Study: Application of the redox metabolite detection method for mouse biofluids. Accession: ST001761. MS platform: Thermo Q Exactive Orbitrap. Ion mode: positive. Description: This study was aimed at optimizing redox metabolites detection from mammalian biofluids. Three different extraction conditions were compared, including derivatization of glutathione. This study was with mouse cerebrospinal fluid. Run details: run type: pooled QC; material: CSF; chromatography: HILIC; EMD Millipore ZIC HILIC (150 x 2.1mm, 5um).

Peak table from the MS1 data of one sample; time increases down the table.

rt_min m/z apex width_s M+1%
19.10 168.138 2.1e4 112 -
19.10 124.097 2.0e4 38 -
19.10 165.091 1.9e4 109 -
19.12 652.756 5.1e4 18 -
19.12 250.050 3.3e4 20 -
19.12 332.900 3.3e4 14 -
19.12 158.165 3.2e4 38 -
19.12 346.894 3.1e4 14 -
19.12 412.866 3.0e4 12 -
19.12 692.747 3.0e4 17 -
19.12 183.149 2.8e4 60 -
19.12 443.837 2.8e4 8 -
19.12 272.914 2.7e4 9 -
19.12 557.246 2.5e4 38 -
19.12 84.044 2.4e4 68 -
19.12 157.086 2.1e4 11 -
19.12 174.112 1.8e4 12 -
19.12 261.121 1.7e4 29 -
19.12 111.080 1.6e4 26 -
19.12 136.112 1.6e4 21 -
19.12 297.082 1.6e4 41 -
19.15 546.793 8.4e4 14 -
19.15 570.808 3.7e4 17 -
19.15 478.837 3.6e4 11 -
19.15 676.770 2.8e4 8 -
19.15 167.143 2.4e4 26 -
19.15 622.780 1.9e4 14 -
19.15 311.163 1.8e4 14 -
19.15 798.712 1.7e4 14 -
19.17 352.899 5.8e4 20 -
19.17 444.851 3.8e4 69 -
19.17 549.802 3.3e4 18 -
19.17 316.904 3.2e4 18 -
19.17 241.154 2.5e4 72 -
19.17 496.819 2.1e4 9 -
19.17 74.097 1.7e4 18 -
19.20 484.843 6.3e4 27 -
19.20 418.871 5.1e4 35 -
19.20 690.761 4.4e4 27 -
19.20 604.794 3.7e4 26 -
19.20 668.780 3.5e4 15 -
19.20 679.770 3.0e4 14 -
19.20 796.724 2.8e4 9 -
19.20 516.815 2.3e4 8 -
19.20 177.112 2.0e4 8 -
19.22 763.752 3.6e4 9 -
19.22 785.734 3.0e4 15 -
19.22 656.777 2.3e4 18 -
19.25 183.138 3.3e4 18 -
19.25 838.715 2.6e4 14 -
19.25 129.066 2.0e4 18 -
19.25 780.752 1.9e4 8 -
19.27 584.797 7.3e4 21 -
19.27 657.776 3.3e4 9 -
19.27 827.734 3.2e4 41 -
19.27 858.723 2.1e4 9 -
19.30 637.778 4.3e4 27 -
19.30 647.781 4.0e4 41 -
19.30 280.162 3.1e4 38 -
19.30 923.682 3.0e4 18 -
19.30 562.329 2.6e4 12 -
19.30 155.070 2.1e4 12 -
19.32 685.828 7.7e4 45 -
19.32 217.106 2.3e4 9 -
19.32 228.195 2.1e4 14 -
19.35 855.765 9.5e4 47 -
19.35 824.766 8.6e4 48 -
19.35 625.801 7.2e4 26 -
19.35 917.765 7.2e4 44 -
19.35 908.747 6.6e4 14 -
19.35 731.755 5.6e4 18 -
19.35 806.728 4.5e4 17 -
19.35 615.311 3.4e4 30 -
19.35 930.729 3.4e4 44 -
19.35 774.743 3.0e4 20 -
19.35 87.044 2.9e4 26 -
19.35 136.076 2.3e4 51 -
19.37 166.975 2.7e4 51 -
19.37 142.086 2.4e4 128 -
19.37 937.774 2.3e4 11 -
19.37 118.086 2.0e4 6 -
19.40 615.813 4.5e4 32 -
19.40 128.970 3.0e4 18 -
19.40 887.265 2.6e4 39 -
19.40 203.143 2.4e4 11 -
19.42 815.747 9.0e4 47 -
19.42 837.727 7.4e4 50 -
19.42 822.741 6.2e4 53 -
19.42 859.709 4.7e4 47 -
19.42 817.718 4.3e4 39 -
19.42 857.736 3.6e4 17 -
19.42 845.274 3.1e4 18 -
19.42 941.717 3.1e4 36 -
19.42 814.274 3.1e4 41 -
19.42 441.296 2.8e4 35 -
19.42 223.096 2.5e4 21 -
19.42 760.217 2.2e4 23 -
19.42 141.066 2.0e4 14 -
19.45 762.764 9.5e4 45 -
19.45 487.840 7.6e4 59 -
